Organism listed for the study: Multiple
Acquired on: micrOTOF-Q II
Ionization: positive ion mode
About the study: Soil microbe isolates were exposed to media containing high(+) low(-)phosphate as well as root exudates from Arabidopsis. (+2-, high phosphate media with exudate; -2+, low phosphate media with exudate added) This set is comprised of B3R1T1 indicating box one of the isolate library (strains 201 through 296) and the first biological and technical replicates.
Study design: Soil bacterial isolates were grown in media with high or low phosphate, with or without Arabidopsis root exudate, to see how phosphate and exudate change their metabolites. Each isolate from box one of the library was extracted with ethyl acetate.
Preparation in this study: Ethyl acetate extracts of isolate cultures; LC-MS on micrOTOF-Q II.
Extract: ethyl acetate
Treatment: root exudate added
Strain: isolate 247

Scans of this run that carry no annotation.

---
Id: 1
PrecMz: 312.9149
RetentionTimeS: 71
ms2:
  206.8776: 8
  214.9160: 9
  245.8720: 13
  255.8740: 5
  258.8961: 42
  260.0544: 16
  260.8914: 12
  263.8788: 8
  269.9245: 12
  270.9203: 9
  272.8861: 9
  276.9067: 55
  277.9070: 10
  278.9030: 8
  279.1666: 8
  286.9242: 12
  290.8966: 11
  291.8952: 9
  294.9178: 100
  295.9181: 20
  296.9144: 8
  299.9121: 5

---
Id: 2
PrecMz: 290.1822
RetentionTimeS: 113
ms2:
  123.1109: 14
  126.0558: 6
  143.0906: 24
  144.0760: 8
  145.0435: 37
  146.0494: 12
  184.1403: 12
  185.1721: 12
  193.1387: 19
  202.1066: 100
  203.1191: 18
  209.1232: 10
  228.1232: 13
  243.1506: 13
  245.1484: 10
  284.1831: 16
  286.1860: 7

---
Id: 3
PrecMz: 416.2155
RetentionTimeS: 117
ms2:
  115.0304: 5
  123.1081: 6
  145.0470: 6
  159.0609: 23
  184.1372: 3
  202.1044: 25
  203.1172: 6
  216.1214: 100
  217.1279: 13
  242.1477: 5
  246.1420: 5
  267.1034: 4
  281.8455: 3
  284.1837: 6
  290.1685: 4
  294.1675: 4
  297.9077: 7
  318.8509: 3
  324.2183: 5
  345.2408: 5
  348.8760: 4
  349.8770: 3
  368.8666: 3

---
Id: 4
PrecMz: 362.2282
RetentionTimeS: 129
ms2:
  162.0711: 12
  169.0850: 8
  192.0533: 11
  201.1072: 11
  202.1045: 33
  203.1066: 9
  245.8677: 10
  246.1367: 9
  272.9283: 8
  282.8417: 18
  284.8652: 14
  285.1887: 7
  290.8785: 8
  291.6843: 9
  293.8611: 13
  301.1114: 8
  302.8825: 8
  305.8513: 11
  306.8725: 8
  308.9052: 11
  311.8815: 8
  320.8860: 27
  321.8795: 8
  323.8687: 8
  324.2285: 10
  329.8826: 16
  332.7282: 9
  341.2301: 17
  341.7188: 18
  341.8824: 12
  350.2331: 33
  350.7314: 24
  352.7389: 11
  359.2361: 100
  359.7347: 44
  360.1637: 7

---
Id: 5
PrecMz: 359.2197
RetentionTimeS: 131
ms2:
  143.0905: 6
  145.0437: 8
  224.8976: 7
  237.1464: 13
  245.8818: 10
  246.1478: 7
  250.1586: 7
  254.8695: 6
  258.1730: 5
  261.8263: 6
  266.1662: 12
  271.9228: 5
  280.1841: 5
  290.8989: 19
  297.6874: 6
  298.8712: 7
  299.9034: 25
  301.0515: 6
  304.2010: 7
  306.9133: 6
  308.9066: 9
  314.2039: 6
  315.1997: 5
  323.2076: 26
  324.2106: 7
  332.2192: 8
  332.7161: 11
  341.2199: 38
  341.7287: 18
  342.2375: 12
  350.2294: 100
  350.7295: 28
  351.2305: 6
  351.6622: 7

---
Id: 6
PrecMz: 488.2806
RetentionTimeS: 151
ms2:
  202.1023: 7
  314.8430: 10
  319.2371: 20
  320.2406: 7
  332.8584: 7
  337.2514: 24
  350.8696: 7
  372.7958: 8
  374.4574: 7
  374.8239: 9
  378.8185: 7
  386.4435: 7
  392.8239: 14
  395.2528: 7
  410.8350: 13
  412.2837: 65
  413.2671: 97
  414.2647: 31
  428.8550: 19
  429.8531: 16
  430.2892: 13
  431.2751: 20
  434.2483: 9
  436.2446: 7
  440.2568: 9
  446.8618: 21
  447.8636: 9
  450.2229: 12
  451.2486: 7
  452.2726: 11
  460.2714: 8
  468.2456: 9
  470.2857: 100
  471.2885: 31
  472.2762: 10
  486.2500: 34

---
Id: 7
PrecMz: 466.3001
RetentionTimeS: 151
ms2:
  145.0963: 4
  157.0972: 5
  158.0796: 5
  159.1141: 6
  199.1401: 3
  209.1331: 8
  213.1620: 9
  225.1619: 3
  227.1460: 9
  228.1531: 3
  255.1741: 7
  265.1982: 3
  293.2219: 4
  294.2277: 3
  295.2282: 7
  296.2355: 4
  304.1917: 6
  318.2027: 3
  319.2387: 40
  320.2452: 11
  337.2520: 78
  338.2548: 29
  339.2615: 5
  355.2659: 3
  412.2820: 100
  413.2873: 36
  414.2902: 5
  430.2949: 5

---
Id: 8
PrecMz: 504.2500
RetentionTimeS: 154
ms2:
  235.1058: 9
  284.1775: 8
  284.8600: 9
  316.1932: 6
  323.8539: 9
  344.8327: 9
  350.8684: 7
  369.9647: 7
  385.0413: 8
  393.1927: 10
  397.7916: 8
  402.2796: 10
  406.2490: 11
  413.6901: 7
  422.2467: 8
  422.8056: 7
  424.2512: 10
  425.2674: 6
  425.4391: 9
  430.2228: 9
  440.4937: 8
  442.2654: 21
  448.2339: 9
  451.2290: 9
  454.2398: 10
  460.2714: 10
  468.2319: 23
  486.2507: 100
  487.2515: 38
  488.2594: 21
  489.2683: 12

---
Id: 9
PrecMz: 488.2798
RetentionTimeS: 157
ms2:
  123.1093: 20
  314.8523: 18
  316.8329: 19
  359.6577: 20
  362.8087: 15
  365.8133: 24
  368.8878: 41
  375.8336: 15
  392.8313: 51
  408.8241: 16
  410.8481: 39
  412.8235: 20
  413.2611: 53
  414.3143: 19
  428.8561: 83
  429.8571: 18
  430.8478: 19
  431.2781: 14
  446.8591: 100
  447.8680: 17
  466.8556: 16
  470.2809: 39
  471.2751: 21

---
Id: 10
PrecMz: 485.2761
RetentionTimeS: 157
ms2:
  314.8576: 69
  324.2171: 28
  325.2223: 34
  329.8836: 39
  337.9677: 33
  363.1358: 34
  368.8835: 61
  373.1102: 22
  374.8210: 58
  392.2696: 36
  392.8242: 64
  403.4677: 32
  410.8305: 48
  411.7947: 24
  413.2608: 44
  428.8521: 100
  429.8499: 36
  432.7968: 34
  446.8642: 96
  464.8582: 32
  470.2866: 54

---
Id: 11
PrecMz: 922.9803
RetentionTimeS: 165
ms2:
  259.9484: 24
  453.9432: 55
  533.3283: 38
  543.9715: 27
  545.9667: 27
  565.9662: 45
  566.9577: 40
  596.7028: 36
  657.5230: 40
  677.9722: 59
  678.9692: 25
  789.9891: 100
  790.9681: 51

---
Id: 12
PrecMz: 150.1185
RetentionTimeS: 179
ms2:
  134.0914: 23
  135.1011: 100
  136.1012: 18

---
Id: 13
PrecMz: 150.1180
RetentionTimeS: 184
ms2:
  134.0919: 18
  135.1005: 100
  136.1045: 9

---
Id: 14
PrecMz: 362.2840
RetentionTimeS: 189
ms2:
  123.1121: 8
  202.1052: 4
  283.2642: 100
  284.2640: 8
  284.8777: 8
  300.2904: 5
  301.1735: 6
  302.2005: 19
  303.1986: 6
  309.1754: 4
  312.2630: 3
  312.7534: 5
  317.1431: 18
  318.1592: 6
  320.8863: 5
  335.1554: 42
  336.1523: 7
  338.9069: 6
  340.3200: 63
  341.3272: 13
  342.2676: 3
  342.3390: 8
  353.1586: 25
  354.1658: 6
  359.1508: 4

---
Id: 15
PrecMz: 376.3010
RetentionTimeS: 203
ms2:
  123.1121: 7
  128.0964: 5
  284.1876: 8
  302.1960: 35
  303.2017: 23
  308.9057: 5
  311.2957: 87
  312.2990: 25
  313.3083: 8
  315.1594: 10
  319.8591: 7
  326.2771: 8
  326.7762: 9
  328.3246: 4
  337.1526: 4
  355.1985: 6
  355.8957: 7
  368.3536: 100
  369.3539: 21
  370.3626: 9
  374.3498: 6

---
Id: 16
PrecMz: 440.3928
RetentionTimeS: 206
ms2:
  283.2635: 51
  284.2717: 13
  300.2873: 21
  331.1686: 8
  340.3185: 100
  341.3225: 22
  378.8713: 8
  384.3491: 6
  438.2475: 10

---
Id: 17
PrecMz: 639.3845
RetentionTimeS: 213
ms2:
  371.1590: 68
  496.7797: 40
  553.2902: 100

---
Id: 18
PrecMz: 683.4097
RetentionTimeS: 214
ms2:
  368.3652: 100

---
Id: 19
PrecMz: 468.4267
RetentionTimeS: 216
ms2:
  311.2935: 52
  312.2966: 14
  328.3201: 13
  368.3528: 100
  369.3547: 21
  370.3542: 3
  412.3788: 3

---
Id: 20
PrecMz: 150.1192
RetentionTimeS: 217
ms2:
  134.0893: 16
  135.0986: 100
  136.1001: 5

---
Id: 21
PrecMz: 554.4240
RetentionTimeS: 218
ms2:
  283.2615: 40
  284.2729: 6
  340.3211: 100
  341.3226: 25
  366.3230: 6
  551.3488: 23
  552.3494: 14

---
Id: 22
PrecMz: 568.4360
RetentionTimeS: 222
ms2:
  123.1107: 4
  311.2947: 35
  312.2995: 7
  368.3532: 100
  369.3550: 26
  370.3494: 4
  394.3666: 10

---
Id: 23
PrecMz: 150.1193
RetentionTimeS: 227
ms2:
  134.0882: 12
  135.0979: 53
  136.1029: 6
  150.1230: 100

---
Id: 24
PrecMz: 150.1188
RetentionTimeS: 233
ms2:
  120.0763: 10
  134.0920: 26
  135.1004: 100
  136.0985: 14

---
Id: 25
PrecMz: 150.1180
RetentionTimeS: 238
ms2:
  134.0912: 13
  135.0987: 100
  136.0993: 6

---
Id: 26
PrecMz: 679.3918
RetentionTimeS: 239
ms2:
  150.1253: 31
  151.1195: 25
  677.4329: 100

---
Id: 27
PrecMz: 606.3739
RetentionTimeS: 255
ms2:
  515.5338: 73
  563.4360: 80
  565.4569: 65
  603.4317: 93
  603.8849: 100
  604.4260: 80

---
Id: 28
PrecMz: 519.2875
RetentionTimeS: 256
ms2:
  251.0475: 94
  479.2627: 82
  516.2755: 100
  517.2936: 86

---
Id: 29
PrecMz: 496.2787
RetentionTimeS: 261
ms2:
  385.1508: 19
  441.2142: 100
  442.2192: 24
  494.2767: 8
  494.7711: 8

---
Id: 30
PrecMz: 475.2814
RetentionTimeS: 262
ms2:
  250.0637: 5
  251.0463: 62
  306.1252: 10
  307.1111: 72
  308.1118: 15
  362.1859: 23
  363.1717: 100
  364.1786: 15
  418.2481: 4
  419.2356: 5
